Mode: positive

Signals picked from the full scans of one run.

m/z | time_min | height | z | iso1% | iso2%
700.680 | 16.98 | 6.0e1 | - | - | -
705.682 | 16.98 | 5.5e1 | - | - | -
518.471 | 16.98 | 5.4e1 | - | - | -
284.188 | 16.98 | 4.3e1 | - | - | -
103.957 | 16.99 | 2.0e1 | - | - | -
712.689 | 17.00 | 4.0e1 | - | - | -
146.989 | 17.01 | 3.5e1 | - | - | -
102.087 | 17.01 | 1.9e1 | - | - | -
663.511 | 17.01 | 3.1e1 | - | - | -
561.505 | 17.02 | 5.8e1 | - | - | -
571.488 | 17.02 | 4.9e1 | - | - | -
597.601 | 17.03 | 6.4e1 | - | - | -
728.719 | 17.03 | 4.7e1 | - | - | -
102.091 | 17.03 | 2.4e1 | - | - | -
614.577 | 17.04 | 9.5e1 | - | - | -
595.477 | 17.04 | 2.3e1 | - | - | -
115.090 | 17.05 | 8.9e1 | - | - | -
406.332 | 17.05 | 5.4e1 | - | - | -
603.567 | 17.06 | 9.6e1 | - | - | -
265.970 | 17.06 | 9.4e1 | - | - | -
577.562 | 17.06 | 9.1e1 | - | - | -
570.592 | 17.06 | 8.7e1 | - | - | -
482.466 | 17.06 | 6.5e1 | - | - | -
730.755 | 17.06 | 4.6e1 | - | - | -
585.487 | 17.06 | 4.3e1 | - | - | -
438.411 | 17.06 | 3.0e1 | - | - | -
486.504 | 17.06 | 2.6e1 | - | - | -
560.532 | 17.06 | 9.6e1 | - | - | -
734.748 | 17.06 | 8.9e1 | - | - | -
601.543 | 17.06 | 7.7e1 | - | - | -
575.526 | 17.06 | 7.5e1 | - | - | -
710.677 | 17.06 | 7.1e1 | - | - | -
496.492 | 17.06 | 7.0e1 | - | - | -
506.479 | 17.06 | 6.1e1 | - | - | -
760.757 | 17.06 | 5.9e1 | - | - | -
533.488 | 17.06 | 5.0e1 | - | - | -
589.562 | 17.07 | 9.0e1 | - | - | -
720.715 | 17.07 | 8.0e1 | - | - | -
549.520 | 17.07 | 7.7e1 | - | - | -
469.931 | 17.07 | 5.7e1 | - | - | -
906.863 | 17.07 | 2.8e1 | - | - | -
716.718 | 17.08 | 8.9e1 | - | - | -
504.461 | 17.08 | 4.9e1 | - | - | -
129.994 | 17.08 | 4.2e1 | - | - | -
441.297 | 17.08 | 2.9e1 | - | - | -
537.526 | 17.09 | 9.1e1 | - | - | -
684.652 | 17.09 | 9.0e1 | - | - | -
611.639 | 17.09 | 8.1e1 | - | - | -
509.481 | 17.09 | 5.9e1 | - | - | -
512.527 | 17.10 | 9.2e1 | - | - | -
144.989 | 17.10 | 8.8e1 | - | - | -
691.668 | 17.10 | 8.4e1 | - | - | -
654.592 | 17.10 | 6.0e1 | - | - | -
643.596 | 17.11 | 9.4e1 | - | - | -
600.561 | 17.11 | 9.3e1 | - | - | -
443.349 | 17.11 | 7.0e1 | - | - | -
547.503 | 17.11 | 6.7e1 | - | - | -
484.496 | 17.11 | 5.5e1 | - | - | -
665.677 | 17.12 | 9.1e1 | - | - | -
718.714 | 17.12 | 7.2e1 | - | - | -
481.457 | 17.12 | 3.1e1 | - | - | -
452.423 | 17.12 | 2.9e1 | - | - | -
575.535 | 17.12 | 8.5e1 | - | - | -
715.680 | 17.12 | 5.7e1 | - | - | -
362.932 | 17.14 | 9.5e1 | - | - | -
700.681 | 17.14 | 8.4e1 | - | - | -
569.578 | 17.14 | 7.2e1 | - | - | -
523.521 | 17.14 | 6.2e1 | - | - | -
527.430 | 17.14 | 2.8e1 | - | - | -
736.545 | 17.15 | 8.1e1 | - | - | -
728.708 | 17.15 | 6.0e1 | - | - | -
401.947 | 17.15 | 4.6e1 | - | - | -
583.469 | 17.15 | 2.2e1 | - | - | -
673.650 | 17.16 | 9.2e1 | - | - | -
677.675 | 17.16 | 9.0e1 | - | - | -
671.627 | 17.16 | 8.0e1 | - | - | -
713.670 | 17.16 | 5.7e1 | - | - | -
838.850 | 17.16 | 4.7e1 | - | - | -
757.735 | 17.16 | 3.1e1 | - | - | -
1042.855 | 17.16 | 2.4e1 | - | - | -
523.507 | 17.17 | 5.8e1 | - | - | -
469.939 | 17.17 | 4.8e1 | - | - | -
355.291 | 17.17 | 3.7e1 | - | - | -
572.524 | 17.17 | 7.8e1 | - | - | -
1084.789 | 17.17 | 2.2e1 | - | - | -
732.511 | 17.18 | 3.9e1 | - | - | -
508.486 | 17.19 | 9.0e1 | - | - | -
684.642 | 17.19 | 8.3e1 | - | - | -
537.530 | 17.19 | 7.7e1 | - | - | -
481.460 | 17.19 | 3.9e1 | - | - | -
615.573 | 17.20 | 8.9e1 | - | - | -
702.891 | 17.20 | 6.7e1 | - | - | -
399.324 | 17.21 | 8.8e1 | - | - | -
601.559 | 17.21 | 8.1e1 | - | - | -
532.494 | 17.21 | 7.0e1 | - | - | -
558.514 | 17.21 | 6.9e1 | - | - | -
639.539 | 17.21 | 3.7e1 | - | - | -
684.207 | 17.21 | 3.6e1 | - | - | -
422.347 | 17.22 | 9.7e1 | - | - | -
586.538 | 17.22 | 8.5e1 | - | - | -
